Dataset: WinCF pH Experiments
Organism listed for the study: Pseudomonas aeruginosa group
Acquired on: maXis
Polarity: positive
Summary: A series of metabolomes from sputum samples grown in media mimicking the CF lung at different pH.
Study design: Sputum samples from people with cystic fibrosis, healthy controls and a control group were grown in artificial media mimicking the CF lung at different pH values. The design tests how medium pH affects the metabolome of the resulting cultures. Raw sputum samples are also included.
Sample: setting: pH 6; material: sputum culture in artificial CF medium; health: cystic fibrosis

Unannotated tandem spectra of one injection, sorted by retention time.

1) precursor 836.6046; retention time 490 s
137.0981 / 4; 184.0733 / 100; 184.1028 / 4; 185.0771 / 19; 207.9954 / 5; 292.2272 / 5; 399.2818 / 4; 412.3957 / 5; 425.2807 / 5; 497.2738 / 5; 575.4957 / 10; 580.5495 / 5; 633.4350 / 5; 652.5441 / 6; 678.4575 / 8; 773.5082 / 5; 780.5839 / 6; 781.5772 / 4; 782.5845 / 5; 833.5956 / 4; 836.5930 / 8

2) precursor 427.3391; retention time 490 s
101.0602 / 12; 109.1041 / 20; 112.0365 / 15; 130.0824 / 10; 140.1452 / 11; 157.0862 / 12; 169.0238 / 11; 179.1807 / 11; 185.1092 / 10; 219.1169 / 11; 223.1130 / 9; 255.1328 / 11; 272.1327 / 11; 277.2092 / 10; 284.2563 / 10; 296.3429 / 10; 324.3711 / 15; 338.3881 / 15; 349.1790 / 10; 375.3938 / 12; 422.9904 / 10; 427.3377 / 100

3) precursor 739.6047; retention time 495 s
138.0611 / 4; 184.0734 / 100; 185.0780 / 18; 186.0770 / 13; 246.1052 / 5; 361.2708 / 14; 381.2975 / 61; 382.2994 / 22; 382.3583 / 4; 599.5053 / 8; 600.5097 / 8; 682.4787 / 7; 735.5642 / 4; 736.5721 / 4

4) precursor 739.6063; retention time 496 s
126.0048 / 4; 184.0737 / 100; 185.0769 / 27; 186.0776 / 6; 207.9990 / 6; 212.2486 / 4; 266.8145 / 4; 317.6620 / 4; 337.2735 / 4; 361.2707 / 5; 362.2744 / 7; 381.2965 / 70; 382.3006 / 18; 402.3268 / 4; 520.3779 / 4; 558.4894 / 5; 599.4988 / 5; 601.5130 / 5; 601.5499 / 5; 682.4802 / 7; 735.6405 / 4

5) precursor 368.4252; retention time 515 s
97.0962 / 7; 109.0978 / 7; 129.1024 / 5; 138.0539 / 6; 145.1110 / 9; 147.1365 / 7; 152.1527 / 8; 160.1426 / 9; 161.1377 / 11; 179.0049 / 6; 204.0494 / 5; 226.1335 / 5; 242.2006 / 8; 254.2125 / 9; 268.2606 / 6; 271.1626 / 5; 288.0791 / 5; 288.9164 / 6; 301.1317 / 9; 324.3242 / 5; 366.2986 / 5; 368.4251 / 100

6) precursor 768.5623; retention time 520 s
120.9688 / 4; 125.0027 / 4; 161.1365 / 5; 162.9598 / 4; 164.0093 / 8; 165.0088 / 4; 181.1177 / 5; 184.0731 / 100; 185.0778 / 18; 242.1639 / 4; 283.2719 / 5; 355.2859 / 5; 378.3019 / 4; 387.2887 / 4; 422.3856 / 4; 583.4779 / 5; 624.5063 / 21; 625.5089 / 7; 627.5345 / 6; 628.5203 / 6; 712.5760 / 4; 725.5334 / 5

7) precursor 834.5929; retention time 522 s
184.0735 / 100; 185.0766 / 8; 236.2391 / 8; 264.2685 / 12; 265.2742 / 5; 474.4663 / 5; 492.4785 / 24; 493.4811 / 10; 522.5920 / 4; 523.6072 / 7; 816.6125 / 5

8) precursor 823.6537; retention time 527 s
145.0586 / 8; 175.1304 / 8; 184.0730 / 100; 185.0757 / 16; 204.0998 / 15; 246.0990 / 9; 282.2760 / 9; 423.3248 / 44; 441.3404 / 16; 496.3304 / 10; 522.5905 / 14; 522.9652 / 9; 523.5938 / 13; 538.6083 / 9; 589.9587 / 9; 628.6221 / 9; 646.6019 / 12; 763.4791 / 10; 767.4946 / 12; 770.4932 / 9; 794.5467 / 10; 819.2999 / 11

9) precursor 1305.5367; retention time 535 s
496.1840 / 9; 670.5123 / 9; 679.3571 / 24; 679.4355 / 9; 680.3580 / 19; 681.3885 / 12; 681.5412 / 8; 682.3723 / 15; 682.6076 / 9; 683.2253 / 10; 684.2459 / 12; 685.0670 / 9; 685.2478 / 100; 685.3554 / 12; 685.4283 / 9; 686.2455 / 27; 686.3281 / 9; 687.2429 / 34; 687.4704 / 11; 760.6042 / 9; 1303.5756 / 9; 1305.5369 / 17

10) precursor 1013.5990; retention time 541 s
167.0327 / 7; 259.1748 / 7; 279.1659 / 11; 337.2815 / 7; 388.3167 / 8; 389.3039 / 23; 389.3416 / 17; 391.2352 / 10; 391.2780 / 19; 391.3046 / 13; 393.2975 / 100; 394.3006 / 29; 394.3763 / 8; 395.2357 / 10; 496.5565 / 7; 538.5891 / 13; 538.6292 / 7; 565.3331 / 9; 621.2988 / 8; 643.2913 / 25; 643.4051 / 8; 644.2908 / 8

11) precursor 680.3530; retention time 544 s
184.0715 / 16; 215.1413 / 10; 216.1406 / 7; 223.0513 / 10; 241.1971 / 11; 243.1754 / 9; 271.2050 / 22; 279.1139 / 25; 335.1772 / 43; 336.1789 / 12; 453.1252 / 7; 509.1850 / 51; 510.1829 / 16; 536.4984 / 16; 537.5031 / 11; 538.5164 / 38; 539.5217 / 13; 540.5199 / 7; 565.2437 / 47; 566.2451 / 13; 621.3074 / 32; 643.2902 / 100

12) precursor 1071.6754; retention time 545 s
204.0876 / 18; 404.3122 / 5; 446.3701 / 4; 447.3461 / 4; 449.3326 / 5; 451.3748 / 100; 452.3756 / 31; 520.5097 / 7; 643.2927 / 59; 643.3851 / 6; 644.2949 / 25; 645.2941 / 8

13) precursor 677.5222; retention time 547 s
119.0894 / 9; 120.9841 / 9; 123.1141 / 8; 140.1476 / 9; 142.0317 / 9; 184.0728 / 41; 184.9255 / 9; 204.0782 / 9; 252.2656 / 9; 321.2373 / 10; 341.2684 / 10; 370.2779 / 13; 435.3771 / 13; 518.4868 / 12; 536.5042 / 100; 537.5084 / 41; 538.5167 / 72; 539.5259 / 27; 539.6099 / 9; 540.5244 / 13; 604.6539 / 9; 675.5162 / 34

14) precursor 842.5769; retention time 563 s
180.1343 / 9; 184.0726 / 100; 196.1097 / 10; 217.1087 / 9; 219.1745 / 24; 225.1095 / 10; 232.0998 / 9; 260.1608 / 9; 280.2686 / 9; 405.3334 / 10; 418.2894 / 9; 426.4842 / 10; 438.4925 / 14; 441.2954 / 17; 522.5884 / 9; 563.4948 / 10; 602.5431 / 10; 699.5818 / 9; 752.8007 / 9; 788.5950 / 9; 839.6558 / 22; 840.6144 / 10

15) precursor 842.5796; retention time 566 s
61.0236 / 10; 104.1091 / 8; 146.9849 / 10; 184.0724 / 100; 184.0996 / 11; 185.0768 / 15; 203.1619 / 9; 219.1737 / 91; 223.1368 / 9; 264.2617 / 10; 284.0218 / 8; 317.1055 / 10; 428.3957 / 8; 438.4961 / 9; 442.2997 / 10; 461.3968 / 10; 478.3442 / 9; 522.6025 / 9; 579.5307 / 10; 675.7003 / 11; 780.5729 / 9; 782.5512 / 8

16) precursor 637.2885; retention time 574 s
99.0370 / 13; 127.1520 / 13; 149.0940 / 14; 223.0610 / 16; 253.1811 / 17; 257.0316 / 13; 264.2718 / 16; 268.2971 / 21; 313.0983 / 23; 356.3625 / 15; 403.3161 / 14; 438.5062 / 16; 449.1383 / 24; 466.5244 / 13; 495.4387 / 18; 497.4962 / 14; 619.6689 / 13; 621.3056 / 18; 634.6271 / 14; 635.4987 / 16; 635.6008 / 19; 637.2882 / 100

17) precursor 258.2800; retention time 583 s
69.0592 / 8; 119.0766 / 7; 126.1120 / 9; 130.0078 / 8; 130.0719 / 7; 133.0511 / 7; 136.0879 / 7; 146.0626 / 7; 147.0707 / 15; 158.0646 / 8; 159.0683 / 7; 175.0632 / 100; 176.0671 / 20; 185.0827 / 7; 186.0585 / 12; 187.0782 / 14; 188.0676 / 16; 189.0758 / 6; 196.7706 / 10; 200.1063 / 8; 202.0971 / 8; 213.0719 / 7

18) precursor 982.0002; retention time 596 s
184.0738 / 5; 241.1317 / 5; 263.9386 / 5; 311.3199 / 5; 465.1721 / 5; 470.3266 / 4; 496.5503 / 6; 497.5489 / 18; 498.5493 / 8; 499.5599 / 5; 500.5164 / 5; 501.4323 / 8; 502.4402 / 4; 502.4953 / 100; 503.1731 / 5; 503.4966 / 52; 504.5018 / 13; 506.5272 / 4; 674.5226 / 4; 701.4291 / 4

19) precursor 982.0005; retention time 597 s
132.1082 / 6; 133.0878 / 5; 219.1498 / 4; 225.1162 / 5; 365.1329 / 5; 409.3627 / 7; 431.1163 / 5; 493.3819 / 6; 496.5433 / 18; 497.5495 / 12; 498.3557 / 5; 498.5521 / 6; 501.4182 / 8; 502.2384 / 5; 502.4382 / 4; 502.4945 / 100; 503.3963 / 5; 503.4996 / 25; 504.4111 / 5; 504.5015 / 8; 723.5499 / 4; 814.9774 / 5

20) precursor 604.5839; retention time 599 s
100.0509 / 11; 110.1055 / 14; 123.0934 / 11; 124.0373 / 19; 124.0868 / 100; 125.0892 / 20; 127.1209 / 13; 167.1380 / 13; 205.0596 / 11; 211.0979 / 14; 249.0709 / 12; 255.2543 / 13; 257.2092 / 19; 266.2810 / 16; 290.2167 / 15; 324.1574 / 12; 349.1431 / 13; 380.3060 / 13; 480.5307 / 11; 483.5244 / 11; 557.4833 / 11; 604.5751 / 53

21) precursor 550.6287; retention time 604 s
123.1190 / 24; 201.1618 / 18; 253.2736 / 23; 255.2832 / 20; 264.2690 / 28; 266.2831 / 17; 267.2896 / 17; 270.2745 / 20; 272.2914 / 21; 282.2783 / 19; 298.3082 / 23; 300.3166 / 17; 312.3323 / 18; 354.3814 / 21; 381.3033 / 20; 419.3902 / 20; 432.7367 / 18; 436.4080 / 21; 480.5269 / 19; 492.5561 / 24; 534.5612 / 17; 550.6232 / 100

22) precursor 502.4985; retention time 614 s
123.0770 / 10; 124.0899 / 13; 135.0004 / 15; 137.1312 / 14; 149.0797 / 10; 166.1040 / 14; 181.0835 / 11; 185.0748 / 12; 221.1497 / 11; 221.1881 / 13; 241.2685 / 17; 351.3417 / 12; 370.3670 / 11; 417.3934 / 11; 456.4650 / 14; 461.3619 / 11; 462.2415 / 13; 465.4183 / 11; 499.5521 / 11; 500.4196 / 12; 500.5226 / 100; 500.8013 / 12

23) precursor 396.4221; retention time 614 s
102.0986 / 8; 111.9675 / 9; 135.0810 / 6; 137.0544 / 8; 141.1239 / 7; 144.1388 / 7; 145.0973 / 7; 155.1074 / 10; 172.1703 / 11; 200.2521 / 8; 203.1088 / 7; 235.1635 / 7; 256.2608 / 9; 270.2842 / 9; 284.3043 / 6; 307.1790 / 6; 312.3163 / 6; 338.3381 / 6; 391.1155 / 7; 394.2983 / 6; 394.3552 / 7; 396.4230 / 100

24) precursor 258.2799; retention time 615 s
128.9179 / 7; 130.0624 / 7; 144.0887 / 6; 146.0608 / 15; 147.0680 / 21; 158.0607 / 7; 159.0460 / 6; 160.0880 / 6; 160.1484 / 6; 161.0477 / 5; 172.0850 / 10; 174.0541 / 7; 175.0640 / 100; 176.0666 / 15; 176.1082 / 6; 186.0532 / 9; 186.0767 / 6; 188.0697 / 14; 199.0977 / 6; 202.0479 / 5; 216.1180 / 5; 254.2772 / 6

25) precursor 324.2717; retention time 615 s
100.0211 / 6; 112.0246 / 5; 113.0217 / 9; 127.0425 / 9; 136.0742 / 6; 137.1336 / 8; 139.1333 / 5; 184.2077 / 8; 190.1716 / 5; 206.1170 / 5; 209.1617 / 7; 225.0837 / 6; 230.2091 / 7; 240.1090 / 6; 242.1524 / 5; 243.2486 / 5; 256.1284 / 7; 262.8428 / 6; 268.1349 / 6; 283.1726 / 4; 286.3255 / 7; 324.2725 / 100

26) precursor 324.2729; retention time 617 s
95.0780 / 6; 99.0137 / 6; 100.0230 / 7; 107.0813 / 5; 112.0263 / 5; 113.0216 / 6; 121.1046 / 8; 131.0867 / 6; 135.1204 / 9; 144.0599 / 8; 150.0617 / 6; 154.0816 / 6; 189.1613 / 8; 199.0975 / 9; 211.0574 / 8; 225.1402 / 6; 265.8871 / 6; 284.3007 / 6; 286.3017 / 5; 292.2518 / 9; 322.2775 / 4; 324.2721 / 100

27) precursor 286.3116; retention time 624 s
121.0587 / 13; 133.0536 / 8; 146.0589 / 24; 149.0846 / 9; 159.0961 / 10; 162.0658 / 10; 163.1202 / 9; 174.0538 / 16; 175.0627 / 100; 176.0684 / 16; 186.0546 / 60; 187.0603 / 19; 188.0737 / 36; 188.0967 / 10; 189.0770 / 10; 198.1227 / 12; 202.0862 / 23; 203.1286 / 10; 203.1541 / 10; 210.0912 / 8; 213.0768 / 10; 268.1674 / 9

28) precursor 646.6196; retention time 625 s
110.1075 / 10; 124.0359 / 9; 133.0880 / 15; 166.0989 / 9; 213.1041 / 9; 217.1068 / 9; 240.8518 / 10; 251.1583 / 12; 252.2662 / 11; 262.2519 / 23; 264.2684 / 100; 265.2729 / 11; 282.2785 / 44; 283.2863 / 10; 291.0232 / 9; 293.2791 / 10; 346.2335 / 10; 409.4074 / 10; 435.0382 / 9; 617.2479 / 9; 643.5826 / 9; 646.6263 / 22

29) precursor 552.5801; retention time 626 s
141.1688 / 17; 151.1530 / 21; 182.1201 / 21; 186.1363 / 18; 207.0970 / 16; 224.1066 / 16; 264.2731 / 24; 268.3044 / 38; 269.3003 / 18; 270.2792 / 43; 282.3469 / 16; 284.2928 / 19; 295.3012 / 18; 296.3350 / 30; 314.3058 / 16; 492.5522 / 18; 493.5510 / 25; 511.4620 / 18; 534.5632 / 28; 535.5568 / 52; 546.7178 / 17; 550.6285 / 100

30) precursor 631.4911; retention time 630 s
99.1184 / 10; 124.0880 / 19; 127.1027 / 12; 147.0815 / 12; 151.1006 / 9; 265.1967 / 10; 266.2902 / 12; 283.2522 / 11; 284.2949 / 12; 293.1696 / 11; 313.2764 / 30; 317.2039 / 9; 319.2275 / 15; 409.3262 / 10; 458.3473 / 10; 466.5351 / 12; 481.2969 / 11; 576.5092 / 16; 629.4888 / 13; 629.5033 / 16; 629.6127 / 13; 631.4884 / 100

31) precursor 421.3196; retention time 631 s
96.0903 / 8; 106.0633 / 10; 111.0773 / 9; 124.0888 / 7; 129.0689 / 8; 135.1175 / 8; 148.9363 / 7; 153.1207 / 7; 193.0685 / 7; 234.1247 / 8; 271.1306 / 9; 271.1699 / 7; 287.2102 / 8; 315.1480 / 8; 328.1270 / 9; 347.2063 / 10; 368.3453 / 8; 375.1595 / 9; 375.2480 / 9; 403.3250 / 9; 418.4358 / 15; 421.3213 / 100

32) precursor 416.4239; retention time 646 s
98.0762 / 6; 121.1022 / 8; 124.0865 / 10; 165.1300 / 8; 175.1199 / 10; 235.2451 / 6; 257.0543 / 6; 277.1863 / 7; 288.9847 / 6; 299.3277 / 6; 309.2860 / 6; 317.2297 / 7; 370.2245 / 7; 371.2464 / 7; 371.2847 / 6; 372.3809 / 6; 373.2713 / 6; 373.3059 / 7; 375.2171 / 6; 409.4265 / 8; 414.3481 / 7; 416.4231 / 100

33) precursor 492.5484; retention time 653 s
111.1190 / 12; 124.0864 / 12; 166.0984 / 12; 191.9899 / 14; 198.2229 / 13; 199.1363 / 13; 240.2710 / 20; 242.2469 / 15; 268.2970 / 34; 270.2806 / 15; 282.2750 / 27; 282.3177 / 34; 296.3285 / 21; 387.3144 / 12; 420.3864 / 14; 445.3251 / 15; 455.2498 / 13; 459.3261 / 13; 474.4657 / 13; 478.5336 / 23; 490.3832 / 13; 492.5512 / 100

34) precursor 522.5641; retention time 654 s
109.1082 / 5; 132.1033 / 4; 187.8888 / 4; 242.2833 / 10; 250.2524 / 11; 256.2606 / 10; 268.2990 / 12; 270.2802 / 5; 270.3162 / 7; 284.2980 / 7; 294.3101 / 4; 332.2403 / 4; 384.7950 / 4; 459.0063 / 4; 464.1823 / 4; 464.5179 / 11; 465.5187 / 4; 506.5254 / 14; 507.5396 / 5; 519.4826 / 4; 520.5607 / 5; 522.5623 / 100

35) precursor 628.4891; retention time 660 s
108.0852 / 7; 151.1446 / 5; 161.0196 / 7; 176.0920 / 5; 180.1268 / 6; 189.1118 / 6; 207.1452 / 6; 229.1404 / 8; 230.1603 / 6; 263.2549 / 5; 266.2887 / 6; 282.2896 / 6; 283.2739 / 6; 301.1360 / 5; 313.2758 / 9; 313.3087 / 5; 377.2491 / 6; 526.6130 / 8; 560.5020 / 100; 561.5045 / 32; 562.5107 / 13; 626.5260 / 5

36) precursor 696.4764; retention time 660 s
103.9166 / 14; 110.0719 / 15; 120.9688 / 15; 121.0673 / 13; 147.0598 / 15; 159.1359 / 16; 162.1009 / 12; 181.1982 / 15; 210.1138 / 16; 253.0704 / 13; 266.0164 / 12; 270.1790 / 13; 292.3262 / 14; 297.2782 / 23; 302.2961 / 16; 307.0459 / 13; 325.3065 / 14; 560.5002 / 100; 561.4983 / 51; 562.5170 / 15; 693.5596 / 13; 693.6206 / 16

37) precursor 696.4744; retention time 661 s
115.1080 / 23; 118.0936 / 18; 124.0908 / 14; 154.1009 / 13; 155.1341 / 16; 161.1101 / 13; 163.1298 / 13; 227.1992 / 12; 262.2138 / 13; 309.2745 / 15; 311.3270 / 14; 323.3336 / 14; 325.3132 / 18; 467.5201 / 13; 468.4662 / 13; 560.5012 / 100; 561.5050 / 59; 563.5208 / 13; 639.5077 / 16; 639.5981 / 17; 693.6123 / 14; 694.7593 / 13

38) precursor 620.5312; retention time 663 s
95.0855 / 21; 99.0886 / 27; 150.1222 / 21; 184.1342 / 23; 264.2688 / 47; 273.2159 / 21; 277.1686 / 23; 283.2785 / 21; 296.3275 / 24; 427.4499 / 21; 477.2231 / 28; 503.4451 / 23; 516.0602 / 31; 520.5040 / 24; 551.4950 / 44; 560.4995 / 100; 561.5038 / 38; 617.2556 / 23; 617.4186 / 25; 617.5267 / 22; 618.5995 / 99; 620.5317 / 74

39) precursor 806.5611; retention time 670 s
101.0933 / 12; 104.0607 / 10; 132.0899 / 10; 138.1175 / 10; 141.0637 / 8; 141.1013 / 11; 142.0983 / 15; 143.0815 / 30; 144.0812 / 21; 144.1133 / 100; 145.1163 / 9; 148.0881 / 12; 157.1214 / 8; 184.0755 / 25; 193.1184 / 9; 217.1417 / 8; 264.2559 / 12; 266.8537 / 8; 273.0983 / 8; 494.5637 / 9; 522.5643 / 10; 803.6492 / 10

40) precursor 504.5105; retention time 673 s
122.0662 / 12; 150.1292 / 12; 165.1633 / 13; 219.0224 / 12; 243.1388 / 12; 251.0121 / 13; 256.2613 / 12; 258.2725 / 11; 265.2477 / 12; 266.2826 / 14; 272.2339 / 10; 283.2747 / 11; 331.1393 / 12; 377.2325 / 12; 473.2834 / 10; 477.5219 / 21; 483.1724 / 13; 484.4884 / 12; 491.4964 / 12; 501.5208 / 18; 502.5052 / 11; 504.5115 / 100

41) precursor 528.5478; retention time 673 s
70.0237 / 12; 123.0896 / 11; 185.1197 / 11; 222.1576 / 12; 245.1109 / 11; 254.9260 / 10; 261.1362 / 11; 261.2165 / 10; 269.3000 / 11; 292.2437 / 11; 328.2412 / 13; 350.9934 / 10; 369.1954 / 11; 429.3952 / 15; 474.3564 / 10; 484.5409 / 12; 487.3716 / 13; 516.7144 / 13; 525.5814 / 13; 526.5316 / 26; 527.0357 / 11; 528.5441 / 100

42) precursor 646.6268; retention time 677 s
96.0881 / 11; 107.0006 / 13; 124.0896 / 13; 141.0595 / 11; 252.2609 / 13; 255.2309 / 11; 264.2713 / 17; 267.2880 / 13; 273.0513 / 16; 280.1621 / 14; 282.2815 / 14; 297.2637 / 13; 298.1520 / 11; 329.2504 / 12; 366.3670 / 11; 375.3001 / 12; 397.2859 / 15; 438.4050 / 13; 495.5699 / 14; 582.6227 / 11; 585.4088 / 11; 646.6216 / 100

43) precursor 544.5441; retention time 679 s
195.1547 / 11; 204.1502 / 9; 209.0845 / 9; 209.1305 / 9; 245.2341 / 10; 264.2644 / 14; 266.2867 / 11; 268.2950 / 9; 277.2108 / 9; 279.1189 / 9; 290.2445 / 10; 303.1898 / 9; 313.3523 / 9; 376.3248 / 10; 441.3515 / 16; 488.4290 / 10; 499.4777 / 10; 541.4705 / 10; 541.5552 / 95; 542.4905 / 15; 542.5663 / 100; 544.5447 / 35

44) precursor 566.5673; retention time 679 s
55.9405 / 15; 112.1319 / 16; 122.0342 / 15; 124.0827 / 17; 132.9943 / 16; 144.0794 / 16; 149.0534 / 16; 264.2714 / 16; 265.2692 / 25; 267.2650 / 16; 270.3051 / 15; 273.0894 / 15; 282.2819 / 28; 293.1743 / 20; 300.2944 / 20; 311.2964 / 28; 478.5818 / 16; 522.5526 / 21; 534.6144 / 15; 564.5266 / 16; 564.6110 / 31; 566.5681 / 100

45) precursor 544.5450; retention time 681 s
122.0672 / 8; 125.0855 / 8; 132.1041 / 11; 176.0242 / 11; 233.0928 / 8; 263.0884 / 11; 264.2730 / 9; 265.1782 / 10; 268.3016 / 10; 279.1869 / 11; 347.2921 / 8; 399.3081 / 9; 429.4110 / 9; 484.2035 / 8; 497.3610 / 11; 523.5137 / 8; 529.5389 / 8; 541.5568 / 100; 541.6477 / 9; 542.4834 / 14; 542.5618 / 39; 544.5510 / 30

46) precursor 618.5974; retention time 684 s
97.0789 / 21; 98.0783 / 12; 124.0852 / 21; 125.0884 / 20; 193.0079 / 13; 202.1126 / 12; 205.1049 / 12; 207.8640 / 15; 209.1212 / 12; 236.2434 / 12; 237.2007 / 13; 293.2039 / 12; 306.1795 / 12; 337.3549 / 13; 342.3420 / 14; 494.5581 / 22; 495.8265 / 12; 573.4063 / 14; 615.5693 / 24; 616.5475 / 14; 616.5887 / 26; 618.5948 / 100

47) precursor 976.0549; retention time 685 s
242.9392 / 5; 482.5299 / 100; 483.5362 / 30; 484.5366 / 9; 494.5685 / 14; 495.5771 / 7

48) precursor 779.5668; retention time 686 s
117.0663 / 22; 146.9799 / 20; 157.1022 / 18; 184.0760 / 53; 197.0756 / 15; 258.1548 / 15; 259.1518 / 17; 260.1624 / 70; 261.1737 / 14; 286.1872 / 21; 286.2356 / 17; 288.1950 / 51; 313.2638 / 16; 482.5337 / 33; 494.5677 / 100; 495.5736 / 27; 497.3141 / 27; 522.5643 / 22; 523.5663 / 17; 723.4888 / 19; 777.6268 / 28; 779.5692 / 83

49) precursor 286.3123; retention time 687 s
117.0554 / 13; 119.0878 / 12; 130.0697 / 13; 143.0719 / 12; 146.0600 / 12; 147.0713 / 16; 160.0833 / 12; 174.0574 / 21; 175.0632 / 100; 176.0686 / 17; 182.0722 / 19; 184.0749 / 12; 186.0564 / 37; 187.0556 / 23; 188.0760 / 17; 189.0786 / 27; 199.0628 / 16; 200.0696 / 15; 202.0851 / 12; 202.1047 / 16; 206.1060 / 12; 230.1070 / 17

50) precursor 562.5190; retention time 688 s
117.0941 / 11; 124.0907 / 8; 125.0855 / 9; 148.9854 / 10; 156.1343 / 8; 231.1756 / 8; 262.2539 / 9; 265.2723 / 8; 284.3015 / 10; 287.2079 / 8; 299.2086 / 8; 406.2170 / 8; 417.3008 / 10; 475.3214 / 9; 520.7654 / 8; 522.5674 / 25; 523.5515 / 13; 533.5623 / 8; 559.5350 / 9; 559.5718 / 8; 560.4930 / 13; 562.5193 / 100

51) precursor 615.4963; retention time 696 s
135.1063 / 14; 137.1308 / 14; 166.1010 / 13; 208.8278 / 14; 209.1122 / 12; 242.1919 / 16; 244.1322 / 15; 262.2591 / 13; 279.2319 / 12; 306.2556 / 16; 313.2874 / 18; 317.2367 / 13; 330.2654 / 13; 344.3194 / 21; 350.3057 / 12; 482.5272 / 13; 483.5331 / 18; 494.5535 / 20; 574.5109 / 13; 613.5475 / 20; 613.5950 / 15; 615.4966 / 100

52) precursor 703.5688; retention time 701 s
120.9879 / 8; 133.0894 / 8; 174.1788 / 8; 177.1134 / 12; 184.0732 / 100; 185.0708 / 14; 186.0753 / 8; 191.0649 / 8; 241.1433 / 10; 255.2305 / 82; 256.2299 / 15; 283.1873 / 9; 283.2649 / 19; 284.2728 / 9; 334.3041 / 8; 447.3895 / 8; 482.5347 / 18; 494.5607 / 14; 495.5665 / 9; 578.5552 / 8; 645.5590 / 9; 700.6599 / 12

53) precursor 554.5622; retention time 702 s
133.0897 / 15; 237.1046 / 16; 254.2814 / 16; 264.2678 / 27; 265.2685 / 23; 268.2982 / 19; 292.2638 / 19; 296.2949 / 16; 296.3320 / 19; 298.3095 / 17; 300.2880 / 27; 343.1978 / 16; 417.9758 / 16; 493.5521 / 32; 494.5651 / 46; 495.5616 / 30; 510.5647 / 25; 533.5392 / 17; 534.5501 / 19; 551.6346 / 24; 552.6071 / 57; 554.5651 / 100

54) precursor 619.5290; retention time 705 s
121.1029 / 11; 183.2136 / 11; 183.9435 / 11; 238.2246 / 12; 247.2017 / 17; 253.2734 / 13; 264.2692 / 15; 299.2082 / 11; 307.2069 / 12; 313.2818 / 22; 314.2777 / 29; 339.2858 / 14; 341.3025 / 15; 341.3797 / 12; 363.3187 / 13; 405.2742 / 12; 454.5349 / 11; 475.1083 / 11; 616.5078 / 14; 616.5840 / 13; 617.5644 / 14; 619.5250 / 100

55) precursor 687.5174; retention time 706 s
158.9181 / 15; 166.0997 / 17; 310.2766 / 22; 319.1982 / 14; 377.1570 / 12; 483.5285 / 14; 494.5644 / 23; 534.5255 / 12; 617.4943 / 17; 619.5236 / 100; 620.5306 / 42; 621.5276 / 20; 622.4388 / 15; 625.3334 / 14; 646.1772 / 14; 646.6118 / 15; 684.5942 / 12; 684.6276 / 13; 685.4534 / 18; 685.5408 / 12; 685.6104 / 17; 685.6634 / 16

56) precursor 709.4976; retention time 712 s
97.0747 / 11; 155.1463 / 11; 162.9012 / 10; 176.0467 / 14; 177.1112 / 11; 184.0749 / 24; 186.0785 / 11; 225.1811 / 12; 260.1709 / 11; 319.1899 / 15; 394.3004 / 11; 482.5272 / 40; 483.5344 / 11; 494.5623 / 17; 605.5722 / 15; 641.5082 / 100; 642.5162 / 26; 643.5146 / 17; 645.5375 / 15; 705.6094 / 11; 707.4921 / 13; 707.6279 / 13

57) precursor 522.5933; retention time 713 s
95.0835 / 5; 99.0964 / 4; 124.0929 / 7; 130.0959 / 7; 140.1098 / 5; 237.1295 / 4; 238.2583 / 5; 258.2759 / 4; 264.2626 / 10; 267.2681 / 7; 268.3025 / 5; 282.2778 / 6; 282.3133 / 8; 284.2911 / 5; 419.2210 / 4; 467.3909 / 4; 482.5253 / 21; 483.5262 / 6; 506.5224 / 5; 506.5895 / 5; 520.5837 / 18; 522.5959 / 100

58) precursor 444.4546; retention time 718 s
73.0057 / 11; 154.1036 / 13; 177.0745 / 12; 200.2263 / 10; 221.1078 / 8; 241.0488 / 8; 260.1710 / 12; 268.2970 / 8; 284.0422 / 9; 286.1298 / 9; 289.2754 / 8; 307.8963 / 9; 319.3042 / 11; 331.2647 / 12; 339.1531 / 8; 395.3045 / 11; 399.2863 / 10; 426.2636 / 10; 442.3040 / 8; 442.4000 / 12; 442.7494 / 9; 444.4538 / 100

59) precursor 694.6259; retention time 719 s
148.9795 / 14; 166.0981 / 14; 241.2086 / 14; 261.1523 / 15; 282.3121 / 21; 309.2742 / 12; 310.2823 / 14; 311.2828 / 16; 312.2918 / 12; 328.1945 / 12; 398.4238 / 13; 457.2444 / 13; 482.5265 / 35; 483.5351 / 22; 538.5880 / 15; 552.5138 / 12; 583.1409 / 14; 584.4520 / 12; 691.6619 / 13; 691.9425 / 13; 692.6067 / 13; 694.6289 / 100

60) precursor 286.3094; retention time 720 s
95.0833 / 10; 103.0528 / 10; 124.0883 / 10; 146.0598 / 21; 147.0688 / 10; 158.0614 / 20; 159.0801 / 12; 159.1152 / 13; 174.0546 / 25; 175.0618 / 100; 175.1088 / 11; 176.0615 / 30; 184.1003 / 10; 186.0558 / 43; 188.0706 / 10; 189.0749 / 24; 200.0715 / 11; 202.0806 / 10; 214.0736 / 9; 217.1084 / 9; 284.3260 / 10; 284.3494 / 12

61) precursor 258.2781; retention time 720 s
90.0880 / 6; 105.0337 / 7; 109.1018 / 6; 130.0596 / 6; 146.0588 / 14; 147.0664 / 29; 148.0770 / 6; 149.9684 / 5; 156.0734 / 6; 158.0699 / 6; 161.0437 / 6; 166.8493 / 6; 175.0632 / 100; 176.0656 / 11; 177.0607 / 7; 177.1241 / 6; 184.0771 / 5; 186.0540 / 19; 187.0638 / 5; 188.0719 / 32; 189.0779 / 10; 217.1406 / 7

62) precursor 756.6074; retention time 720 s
91.0547 / 13; 99.0428 / 15; 135.0781 / 14; 184.0725 / 45; 185.0827 / 14; 189.1165 / 14; 201.1266 / 22; 304.2021 / 18; 305.2453 / 14; 355.0827 / 14; 405.2969 / 13; 472.0341 / 13; 482.5256 / 19; 503.4216 / 15; 510.5629 / 16; 511.5623 / 22; 619.5214 / 18; 620.5203 / 20; 688.6216 / 100; 689.6216 / 34; 697.4582 / 15; 754.5350 / 14

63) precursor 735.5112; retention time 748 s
117.1106 / 16; 120.9642 / 14; 166.0854 / 14; 183.9049 / 17; 184.0734 / 100; 185.0744 / 14; 186.0759 / 15; 261.2618 / 14; 403.3392 / 15; 482.5269 / 50; 483.5309 / 14; 508.5742 / 23; 509.5807 / 14; 510.5598 / 56; 510.5993 / 26; 511.5607 / 23; 598.4763 / 17; 617.5014 / 29; 667.5330 / 67; 668.5247 / 34; 669.5413 / 14; 733.6326 / 15
